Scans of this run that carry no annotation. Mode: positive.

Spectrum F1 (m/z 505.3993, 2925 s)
'488.3204','292'
'487.4349','999'
'463.0555','199'
'460.4100','819'
'457.3913','191'
'447.3368','333'
'445.4964','166'
'442.4303','244'
'434.2781','130'
'288.1982','126'
'283.0478','230'
'282.1321','307'
'281.0738','200'
'233.1747','133'

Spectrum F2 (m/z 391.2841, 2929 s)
'373.3386','103'
'279.1458','935'
'278.2415','32'
'260.9839','262'
'233.1607','26'
'166.9925','207'
'148.9740','999'
'113.1071','349'

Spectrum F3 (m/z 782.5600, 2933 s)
'764.4771','32'
'723.5322','146'
'641.6545','29'
'565.5977','70'
'422.3250','25'
'185.9714','78'
'185.0016','237'
'184.0034','999'

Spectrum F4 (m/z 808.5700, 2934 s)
'790.6726','31'
'749.5833','29'
'623.5645','140'
'591.7108','21'
'185.9666','62'
'185.0113','244'
'184.0018','999'

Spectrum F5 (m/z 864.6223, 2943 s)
'847.7495','180'
'846.7067','352'
'828.8781','103'
'819.6597','103'
'806.7069','288'
'805.6042','105'
'801.8524','189'
'783.8417','116'
'779.5820','747'
'777.6725','157'
'679.6428','999'
'563.0631','147'
'355.2010','117'
'184.0459','158'

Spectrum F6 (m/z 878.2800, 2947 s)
'815.1486','536'
'791.6909','54'
'577.2489','106'
'519.1825','82'
'503.1500','216'
'445.1133','269'
'429.1545','227'
'371.0613','286'
'355.8240','47'
'355.0466','999'
'340.9869','102'
'297.0382','46'
'281.0134','209'
'267.0767','63'

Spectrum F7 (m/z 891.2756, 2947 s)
'882.2115','347'
'873.5992','999'
'872.8344','709'
'832.6384','724'
'830.6783','478'
'828.0228','439'
'804.4713','654'
'745.5040','537'
'706.5808','593'
'628.7171','600'
'627.6007','359'
'620.8518','353'
'606.2303','570'
'591.4784','603'

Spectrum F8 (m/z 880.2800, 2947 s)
'817.2008','999'
'793.6310','398'
'579.1964','193'
'505.1827','310'
'447.1599','224'
'445.2299','289'
'431.2229','173'
'430.1192','174'
'373.1804','185'
'371.1915','210'
'357.0528','648'
'356.0826','464'
'355.0852','797'
'281.1008','342'

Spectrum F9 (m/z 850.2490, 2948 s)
'815.1527','999'
'813.6638','60'
'577.0187','106'
'519.1248','77'
'503.0983','175'
'445.1171','223'
'429.0707','178'
'371.0466','214'
'355.0521','570'
'340.9859','76'
'297.0023','43'
'280.9696','113'
'266.8951','56'
'222.0328','38'

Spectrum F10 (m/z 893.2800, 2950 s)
'875.4924','657'
'874.6396','777'
'833.5522','641'
'811.8123','342'
'808.5369','480'
'805.3750','999'
'753.5117','628'
'708.7148','359'
'707.6857','707'
'615.4204','351'
'608.2115','364'
'605.7091','559'
'594.7991','345'
'564.1820','501'

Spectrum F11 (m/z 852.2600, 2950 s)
'817.1322','999'
'579.0978','77'
'505.1891','92'
'504.1424','51'
'447.0610','80'
'445.1656','71'
'431.1591','65'
'429.1431','50'
'373.1197','68'
'371.0747','75'
'357.0273','197'
'356.0265','133'
'355.0213','247'
'280.9549','63'

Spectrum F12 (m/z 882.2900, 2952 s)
'842.2944','67'
'795.4858','549'
'794.4730','145'
'511.2233','76'
'381.6865','73'
'361.0261','118'
'357.0669','285'
'356.0681','97'
'355.0702','119'
'281.0456','60'
'185.0778','144'
'184.0733','999'
'160.8713','65'
'149.0452','67'

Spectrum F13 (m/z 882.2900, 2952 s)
'819.2169','999'
'818.5966','254'
'795.6210','230'
'505.0793','207'
'447.1036','266'
'431.0658','223'
'373.0263','270'
'372.0526','155'
'358.9944','288'
'357.9829','320'
'357.0177','937'
'356.0120','488'
'355.0252','524'
'282.9832','186'

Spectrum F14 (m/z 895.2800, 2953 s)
'879.2026','470'
'877.6940','999'
'876.7052','825'
'837.7274','325'
'836.5901','715'
'835.5844','866'
'834.7812','483'
'831.7772','289'
'810.6041','484'
'807.5450','277'
'710.6799','270'
'709.7592','546'
'651.6971','227'
'635.7338','314'

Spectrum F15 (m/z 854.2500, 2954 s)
'819.2739','999'
'818.6337','199'
'794.5469','100'
'507.1684','73'
'505.1872','83'
'447.1497','84'
'431.1478','73'
'373.1128','91'
'359.1348','69'
'358.0712','113'
'357.0836','296'
'356.0752','125'
'355.0927','169'
'184.0104','70'

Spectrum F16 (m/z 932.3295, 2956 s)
'914.6857','231'
'913.9390','85'
'898.6101','36'
'834.6924','31'
'829.9451','24'
'778.6938','37'
'648.4628','26'
'643.4318','28'
'627.6105','999'
'611.6525','43'
'411.1940','47'
'349.0383','42'
'287.9402','41'
'286.9719','243'

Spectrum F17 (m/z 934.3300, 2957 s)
'916.7535','211'
'872.9410','75'
'858.8252','104'
'852.5859','68'
'774.5370','104'
'757.1042','73'
'741.2145','77'
'680.6725','70'
'674.6202','295'
'631.9535','67'
'629.6510','999'
'628.6406','89'
'627.7157','153'
'286.9093','415'

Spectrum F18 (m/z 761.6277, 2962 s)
'743.7076','112'
'743.0630','44'
'725.7028','71'
'719.5171','47'
'718.5527','315'
'717.6420','44'
'702.6757','60'
'638.5586','47'
'621.6531','38'
'620.5767','391'
'576.5740','122'
'504.2735','44'
'184.9834','139'
'184.0001','999'

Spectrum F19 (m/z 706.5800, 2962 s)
'187.0810','21'
'186.0777','139'
'185.0769','174'
'184.0732','999'
'124.9998','28'

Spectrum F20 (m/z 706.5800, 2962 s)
'688.5646','172'
'187.0567','32'
'185.9986','255'
'184.9645','339'
'183.9642','999'

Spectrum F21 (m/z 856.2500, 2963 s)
'838.7620','112'
'837.6205','79'
'821.2877','940'
'820.5958','214'
'769.5511','350'
'671.6378','125'
'507.1871','91'
'433.1989','63'
'359.0864','152'
'358.1164','168'
'357.0875','236'
'356.1101','110'
'355.1041','67'
'184.0238','999'

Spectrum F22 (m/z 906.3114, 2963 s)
'890.7076','324'
'889.7892','444'
'888.7596','290'
'849.7568','548'
'848.7919','224'
'831.6693','999'
'725.6042','774'
'648.6768','125'
'647.6521','284'
'628.7069','669'
'627.6605','973'
'429.0150','205'
'355.1674','149'
'281.1620','160'

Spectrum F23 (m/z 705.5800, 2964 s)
'186.0776','106'
'185.0769','254'
'184.0732','999'
'124.9999','32'

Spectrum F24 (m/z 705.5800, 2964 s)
'687.6308','180'
'186.0314','134'
'185.0061','318'
'184.0147','999'

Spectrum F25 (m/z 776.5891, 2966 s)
'759.7078','76'
'758.6520','460'
'741.4020','80'
'718.6870','558'
'717.5077','325'
'716.4871','81'
'652.6962','98'
'650.5892','87'
'635.5596','999'
'593.5688','65'
'591.5872','312'
'392.2856','165'
'385.3094','54'
'183.9964','605'

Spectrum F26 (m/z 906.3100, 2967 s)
'889.7986','78'
'888.8345','456'
'887.7927','415'
'870.8246','72'
'848.7675','201'
'846.6669','124'
'832.6844','74'
'830.5825','71'
'804.7520','76'
'645.6432','98'
'627.6786','999'
'429.1100','365'
'355.1230','74'
'341.1688','71'

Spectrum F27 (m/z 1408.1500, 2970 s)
'888.7238','539'
'887.7308','684'
'886.7365','332'
'719.7689','24'
'718.7617','26'
'717.6790','21'
'705.6239','629'
'704.6379','999'
'703.6411','553'
'686.7218','37'

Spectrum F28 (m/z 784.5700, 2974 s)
'766.7078','55'
'726.6168','79'
'725.5260','62'
'724.5498','22'
'643.5680','37'
'186.0045','72'
'185.0182','230'
'184.0475','999'

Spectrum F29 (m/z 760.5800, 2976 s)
'742.6807','65'
'717.4556','126'
'701.5648','40'
'619.5214','150'
'589.6492','28'
'575.5391','61'
'505.1776','22'
'185.0376','37'
'184.0146','999'

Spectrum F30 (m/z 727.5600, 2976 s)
'727.5593','47'
'668.4885','312'
'667.4867','42'
'544.4967','999'
'543.4940','301'
'542.4901','129'
'522.5132','25'
'504.5051','34'
'147.9852','27'
'146.9817','217'

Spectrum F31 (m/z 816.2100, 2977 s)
'799.7526','71'
'798.7710','719'
'797.6455','362'
'780.8120','95'
'756.5869','185'
'755.6991','100'
'675.6611','307'
'674.5798','368'
'673.8467','71'
'631.7226','507'
'630.6866','145'
'518.2087','132'
'185.0453','65'
'184.0009','999'

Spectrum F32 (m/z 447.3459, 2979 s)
'431.2116','40'
'429.3488','35'
'307.1406','320'
'289.0833','999'
'149.0567','54'
'141.0702','720'
'99.0722','178'
'85.0839','198'

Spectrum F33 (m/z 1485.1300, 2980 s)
'965.7019','999'
'964.9702','108'
'963.8418','21'
'796.7296','72'
'783.2773','33'
'782.6102','838'
'781.6344','62'
'780.6401','23'
'717.6285','29'
'705.6779','25'
'704.6136','33'
'703.6089','484'
'685.5900','21'

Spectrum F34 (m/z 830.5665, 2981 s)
'812.6819','217'
'811.6859','68'
'794.6096','24'
'772.6169','40'
'771.4963','258'
'770.5264','521'
'769.7622','67'
'647.4780','46'
'646.5161','61'
'645.6345','73'
'586.5318','31'
'544.3740','24'
'502.3207','51'
'183.9699','999'

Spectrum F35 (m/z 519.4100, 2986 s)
'503.3162','141'
'502.5171','999'
'501.4675','900'
'500.6031','202'
'483.3857','127'
'474.4568','361'
'473.6980','89'
'461.3420','85'
'460.3897','104'
'459.3582','139'
'457.4117','60'
'455.9829','67'
'281.0794','112'
'184.0979','74'

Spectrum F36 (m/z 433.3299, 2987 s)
'415.3408','45'
'414.3369','36'
'210.9500','152'
'208.9532','100'
'149.0232','220'
'109.1011','26'
'98.9842','999'

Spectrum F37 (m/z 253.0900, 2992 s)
'235.1579','999'
'225.1801','60'
'217.1952','154'
'210.9944','835'
'210.2198','56'
'207.2140','174'
'197.0681','100'
'195.0133','486'
'193.0291','298'
'176.9661','50'
'169.0326','118'
'149.0264','43'
'147.1825','46'
'123.0806','58'

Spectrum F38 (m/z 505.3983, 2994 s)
'496.7845','240'
'488.3406','359'
'487.4586','849'
'486.7179','221'
'460.2977','999'
'459.3336','146'
'447.2114','124'
'446.3280','114'
'445.4271','192'
'442.2717','191'
'431.3203','157'
'373.0358','112'
'266.2451','126'
'185.0572','109'

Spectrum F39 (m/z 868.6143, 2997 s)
'850.5983','326'
'810.6505','132'
'809.6143','171'
'781.5416','151'
'767.6228','161'
'727.5496','62'
'725.6416','147'
'683.6606','999'
'653.6436','191'
'627.5557','50'
'611.5255','165'
'584.0206','141'
'564.2865','95'
'258.0013','209'

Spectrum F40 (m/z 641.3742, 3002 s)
'624.6382','126'
'623.5342','397'
'622.5796','84'
'596.4928','120'
'583.5091','100'
'581.4031','152'
'578.5401','168'
'577.4855','100'
'560.6727','98'
'543.5674','76'
'355.3504','999'
'283.2168','118'
'269.2092','106'
'194.9438','833'

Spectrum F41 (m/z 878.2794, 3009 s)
'860.6869','136'
'819.5961','279'
'815.1086','528'
'791.6030','127'
'593.2291','76'
'577.0748','138'
'503.1406','245'
'445.1775','273'
'429.1270','211'
'371.0818','301'
'355.0616','999'
'341.0894','141'
'281.0317','229'
'266.9607','88'

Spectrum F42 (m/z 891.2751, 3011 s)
'873.7084','406'
'872.7404','304'
'846.7706','189'
'832.6934','177'
'831.7075','167'
'830.9397','159'
'827.8688','228'
'806.6416','322'
'805.6490','336'
'729.6107','173'
'728.6223','999'
'707.6282','317'
'706.6616','313'
'606.2830','169'

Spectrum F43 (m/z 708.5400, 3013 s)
'186.0777','123'
'185.0769','271'
'184.0733','999'
'124.9999','29'

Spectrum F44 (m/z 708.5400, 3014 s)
'663.4739','42'
'185.9789','138'
'184.9961','309'
'184.0096','999'

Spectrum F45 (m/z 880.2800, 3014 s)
'862.6586','425'
'835.3624','292'
'822.8013','342'
'820.6304','345'
'817.2944','767'
'793.6016','999'
'636.6978','728'
'635.7030','233'
'566.3893','202'
'431.1400','191'
'357.1097','457'
'356.0444','574'
'355.1832','668'
'281.1199','342'

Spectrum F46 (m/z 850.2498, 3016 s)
'832.6344','433'
'815.1136','999'
'791.4960','148'
'790.6302','122'
'665.5720','292'
'577.0809','160'
'512.2214','428'
'503.1777','257'
'445.0279','234'
'429.1132','152'
'371.0370','231'
'354.9994','701'
'341.0182','109'
'281.0338','147'

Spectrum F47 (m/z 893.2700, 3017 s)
'875.6235','999'
'874.8684','944'
'829.6052','478'
'806.5455','413'
'795.7465','470'
'782.6484','422'
'730.6317','369'
'729.5463','391'
'707.6115','660'
'652.5239','364'
'630.5411','397'
'605.6426','437'
'575.8171','376'
'564.2885','377'

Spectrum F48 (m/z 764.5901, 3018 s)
'624.5049','181'
'340.2916','31'
'339.2891','30'
'338.2764','29'
'337.2739','29'
'185.0767','134'
'184.0730','999'
'125.0000','21'
'95.0855','37'

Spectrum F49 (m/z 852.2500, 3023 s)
'834.5811','380'
'833.7172','206'
'817.2234','999'
'816.6228','282'
'807.4083','383'
'793.5172','434'
'792.6301','258'
'667.5769','339'
'602.2112','191'
'505.2504','245'
'373.1169','193'
'357.0938','225'
'356.0878','207'
'355.0944','382'

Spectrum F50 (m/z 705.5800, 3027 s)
'687.6929','160'
'647.6755','20'
'577.2686','25'
'524.5957','29'
'186.2020','57'
'185.1014','164'
'184.0715','999'

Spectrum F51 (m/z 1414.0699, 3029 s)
'1355.1134','50'
'891.6389','54'
'890.7025','62'
'889.7448','22'
'722.6046','101'
'721.6261','149'
'720.6677','77'
'708.5862','584'
'707.5891','999'
'706.5958','577'

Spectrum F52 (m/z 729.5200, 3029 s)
'546.4574','78'
'524.4751','228'
'523.4708','46'
'211.2054','24'
'184.0732','602'
'147.9852','58'
'146.9818','999'
'124.9998','39'
'123.1168','32'
'109.1013','48'
'95.0857','77'

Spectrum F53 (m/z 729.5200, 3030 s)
'711.5951','22'
'671.2418','44'
'670.5049','999'
'669.6000','489'
'546.5109','132'
'545.5107','60'
'184.0456','128'

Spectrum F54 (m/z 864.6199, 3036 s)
'846.5855','58'
'792.3457','32'
'737.0529','39'
'669.4387','98'
'657.5712','47'
'545.4554','134'
'523.4734','82'
'405.7894','34'
'283.9962','56'
'237.0631','110'
'225.1572','35'
'184.0731','999'
'146.9817','176'
'124.9975','34'

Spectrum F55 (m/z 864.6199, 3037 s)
'846.7075','451'
'806.6937','547'
'805.5211','150'
'804.8364','89'
'801.3561','289'
'777.6396','100'
'728.5682','617'
'706.5273','73'
'681.5527','62'
'679.6616','999'
'653.4282','72'
'604.6102','73'
'563.1575','189'
'540.7058','158'

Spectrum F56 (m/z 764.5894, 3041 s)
'747.6095','22'
'746.6493','31'
'719.6025','29'
'706.6140','982'
'624.3215','37'
'623.5844','999'
'579.5519','52'
'183.9967','147'

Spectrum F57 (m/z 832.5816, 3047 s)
'814.7019','70'
'787.7037','27'
'774.5559','30'
'773.5259','160'
'772.5327','322'
'771.6699','51'
'648.5817','34'
'647.5610','241'
'588.5292','70'
'521.3067','24'
'503.1463','31'
'355.0616','190'
'281.0310','47'
'183.9834','999'

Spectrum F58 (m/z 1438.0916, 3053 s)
'1379.1476','52'
'915.6287','66'
'889.6150','52'
'746.6027','143'
'732.5798','999'
'720.5992','132'
'707.2720','27'
'706.5635','866'

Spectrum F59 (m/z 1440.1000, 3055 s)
'1381.1300','110'
'890.6622','58'
'748.6219','80'
'747.6523','142'
'746.6143','70'
'734.6273','658'
'733.6292','999'
'732.6385','563'
'722.5831','87'
'721.6237','135'
'720.6440','92'
'708.6134','488'
'707.6193','878'
'706.6062','550'

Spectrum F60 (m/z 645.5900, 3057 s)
'622.7151','93'
'249.9404','79'
'206.9321','71'
'184.0734','999'
'166.9070','68'
'166.0715','76'
'100.0933','66'

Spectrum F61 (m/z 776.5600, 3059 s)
'759.6761','104'
'758.6196','493'
'718.6210','104'
'717.5375','221'
'716.6356','117'
'650.6971','211'
'648.1681','186'
'635.5360','390'
'605.5475','263'
'591.6074','627'
'392.3018','125'
'390.3066','184'
'389.4088','111'
'183.9858','999'

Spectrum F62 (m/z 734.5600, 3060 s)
'186.0330','117'
'184.9926','326'
'184.0446','999'

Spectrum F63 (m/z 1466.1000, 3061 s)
'1407.1465','62'
'917.6559','41'
'916.6687','56'
'915.7008','25'
'748.6488','82'
'747.6268','145'
'746.6340','81'
'734.5728','566'
'733.6003','999'
'732.6287','586'

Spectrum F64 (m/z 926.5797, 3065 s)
'918.1439','244'
'909.1184','809'
'908.2808','652'
'890.6216','259'
'889.3228','388'
'867.7559','330'
'866.6010','999'
'835.5557','264'
'670.3733','409'
'592.3134','205'
'589.4424','395'
'584.3386','299'
'547.9039','227'
'479.5056','221'

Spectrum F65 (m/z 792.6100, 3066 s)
'775.6088','70'
'774.5618','396'
'754.4995','108'
'734.6047','966'
'733.5988','322'
'732.5724','94'
'651.5717','999'
'650.5186','126'
'623.5104','715'
'607.6068','800'
'606.7010','180'
'605.6926','164'
'185.0746','75'
'183.9761','436'

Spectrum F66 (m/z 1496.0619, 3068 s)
'1437.1492','87'
'1131.0074','131'
'1130.0806','646'
'855.5200','84'
'790.6177','208'
'764.6300','999'
'763.6523','230'
'762.7751','185'
'748.6823','428'
'747.6725','110'
'746.6024','150'
'734.6945','69'
'733.5956','73'
'732.6438','741'

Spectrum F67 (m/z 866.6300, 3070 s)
'848.8601','687'
'808.6053','262'
'807.7189','339'
'804.2230','357'
'803.1904','631'
'787.0796','169'
'681.6965','999'
'655.3369','314'
'625.6511','257'
'581.1626','305'
'580.2400','176'
'565.2412','351'
'564.1729','150'
'184.0788','147'

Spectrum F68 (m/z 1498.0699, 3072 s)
'1439.1707','90'
'1132.5621','171'
'1131.6593','357'
'1003.1974','71'
'791.6992','70'
'766.5758','999'
'765.6552','463'
'764.6094','140'
'749.6677','218'
'748.5469','115'
'746.7181','194'
'734.6512','247'
'733.6332','111'
'732.6516','772'

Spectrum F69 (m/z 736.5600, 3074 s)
'187.0808','82'
'186.0774','357'
'185.0767','360'
'184.0730','999'
'124.9997','33'

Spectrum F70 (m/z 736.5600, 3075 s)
'718.6899','27'
'677.6407','24'
'187.0325','102'
'186.0262','479'
'185.0050','418'
'184.0320','999'

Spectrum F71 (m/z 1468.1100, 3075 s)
'186.0774','90'
'185.0768','193'
'184.0731','999'
'124.9997','101'
'98.9841','30'

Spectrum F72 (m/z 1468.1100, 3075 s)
'1409.1743','80'
'918.6974','69'
'917.7502','51'
'916.7859','35'
'750.7213','43'
'749.6725','135'
'748.7169','137'
'747.7223','102'
'746.7794','39'
'736.6360','260'
'735.6243','725'
'734.6401','999'
'733.6249','688'
'732.6332','273'

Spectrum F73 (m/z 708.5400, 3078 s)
'186.0776','116'
'185.0768','259'
'184.0732','999'
'124.9998','26'

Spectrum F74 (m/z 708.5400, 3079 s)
'186.0263','157'
'185.0153','329'
'184.0027','999'

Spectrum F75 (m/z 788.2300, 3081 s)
'745.4691','62'
'744.4644','194'
'647.4918','151'
'646.4881','622'
'645.4832','60'
'625.5081','31'
'624.5063','139'
'185.0768','51'
'184.0730','999'
'164.0081','267'
'120.9660','100'

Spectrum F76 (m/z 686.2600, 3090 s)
'668.7082','292'
'667.6419','174'
'626.5638','237'
'609.2379','681'
'562.5608','147'
'447.1944','120'
'431.1367','999'
'430.1248','378'
'429.0464','642'
'371.0515','480'
'357.2157','197'
'355.0184','371'
'341.2750','120'
'183.9497','300'

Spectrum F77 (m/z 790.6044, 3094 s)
'772.6218','27'
'732.6415','340'
'650.4338','26'
'649.5750','999'
'605.5973','220'
'184.0430','38'

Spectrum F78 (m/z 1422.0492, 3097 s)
'1404.2185','252'
'1379.2307','229'
'1377.3854','131'
'1363.0967','256'
'1205.9631','218'
'988.1080','122'
'916.8114','460'
'746.7167','243'
'733.5458','328'
'732.6008','999'
'701.8827','210'
'690.5485','383'
'674.6776','350'
'671.7075','180'

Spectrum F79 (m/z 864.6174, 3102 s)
'847.7811','65'
'846.6388','492'
'806.6699','167'
'805.5168','223'
'804.7201','200'
'723.6932','65'
'713.4287','66'
'712.5668','151'
'679.6382','999'
'608.4370','73'
'562.3790','139'
'526.4287','78'
'478.4055','120'
'184.0793','120'

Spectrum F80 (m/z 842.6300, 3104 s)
'825.6458','25'
'824.6123','113'
'785.8407','24'
'784.6499','579'
'783.6608','113'
'782.9749','46'
'744.6091','20'
'701.6940','41'
'658.5907','25'
'657.6700','999'
'656.7260','165'
'655.7242','77'
'184.0720','55'

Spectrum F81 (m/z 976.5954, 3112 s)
'958.7113','999'
'932.1525','411'
'917.7672','231'
'916.7129','196'
'915.8220','226'
'900.8203','226'
'835.9818','281'
'830.5516','210'
'819.7562','189'
'735.6526','187'
'692.4092','175'
'679.5134','186'
'481.5322','202'
'480.4375','301'

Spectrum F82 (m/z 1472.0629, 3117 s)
'1429.8191','363'
'976.5504','364'
'873.5088','345'
'831.5065','513'
'782.7421','606'
'766.8509','590'
'754.2796','768'
'740.6561','632'
'733.6425','351'
'732.6881','999'
'714.9221','334'
'704.5300','443'
'690.6681','839'
'663.5192','651'

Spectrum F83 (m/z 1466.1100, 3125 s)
'1407.0781','61'
'917.7269','37'
'916.7100','61'
'915.7933','34'
'748.6298','97'
'747.6101','157'
'746.5624','104'
'734.5741','638'
'733.5916','999'
'732.6146','673'

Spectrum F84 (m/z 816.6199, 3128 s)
'798.6526','72'
'759.3378','22'
'758.6595','555'
'757.7140','28'
'756.7079','21'
'675.6187','999'
'631.6623','335'
'630.7846','27'
'629.6161','26'
'184.0398','122'

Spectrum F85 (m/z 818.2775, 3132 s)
'800.7096','58'
'755.2249','258'
'741.0944','550'
'677.6987','68'
'676.5889','105'
'633.6669','77'
'519.1968','153'
'503.0661','999'
'445.0764','312'
'429.0895','484'
'371.1519','241'
'355.0593','213'
'280.9936','329'
'184.0012','52'

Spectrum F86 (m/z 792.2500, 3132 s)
'757.1276','242'
'743.0834','695'
'651.5602','803'
'650.5734','999'
'649.6097','113'
'521.2128','75'
'505.1007','395'
'504.1678','125'
'503.1682','117'
'447.1796','95'
'431.0891','162'
'430.1516','83'
'429.0709','105'
'281.1046','107'

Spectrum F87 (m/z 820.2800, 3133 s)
'761.5752','374'
'757.2219','445'
'743.2090','705'
'742.3638','200'
'505.0556','999'
'504.0970','356'
'503.0880','404'
'447.1292','173'
'431.0813','389'
'430.0727','187'
'429.1306','234'
'356.9808','168'
'282.0408','191'
'280.9839','275'

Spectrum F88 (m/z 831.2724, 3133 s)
'648.5029','75'
'647.4992','159'
'625.5258','40'
'339.2919','38'
'185.0771','49'
'184.0732','999'
'146.9818','706'
'133.1003','20'
'125.0000','67'
'109.1009','24'
'95.0854','46'
'93.0701','23'

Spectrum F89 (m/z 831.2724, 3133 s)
'813.6656','25'
'812.7015','32'
'772.5391','500'
'771.5173','999'
'648.5708','69'
'647.5596','148'
'478.4349','21'
'183.9717','53'

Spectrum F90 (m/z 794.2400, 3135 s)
'759.1667','367'
'745.2189','999'
'744.3884','231'
'653.6825','97'
'652.6053','122'
'507.0768','423'
'506.1323','204'
'505.1029','332'
'447.1581','99'
'431.1519','182'
'373.0522','121'
'357.0612','90'
'283.0666','100'
'184.0948','133'

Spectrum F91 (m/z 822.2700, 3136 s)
'763.5063','245'
'762.5431','430'
'759.2388','520'
'745.2120','999'
'507.1992','606'
'506.1284','338'
'505.1427','555'
'447.1278','253'
'432.1033','215'
'431.1242','293'
'357.0390','184'
'283.1208','295'
'282.0764','198'
'184.0219','280'

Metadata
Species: Mus musculus
MS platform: LTQ Orbitrap Velos
Preparation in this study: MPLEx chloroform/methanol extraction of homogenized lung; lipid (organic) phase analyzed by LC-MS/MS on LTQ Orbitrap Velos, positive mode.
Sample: treatment: mock infection (PBS); method: lipidomics LC-MS/MS positive mode, LTQ Orbitrap Velos; time: 1 days; material: lung
Title: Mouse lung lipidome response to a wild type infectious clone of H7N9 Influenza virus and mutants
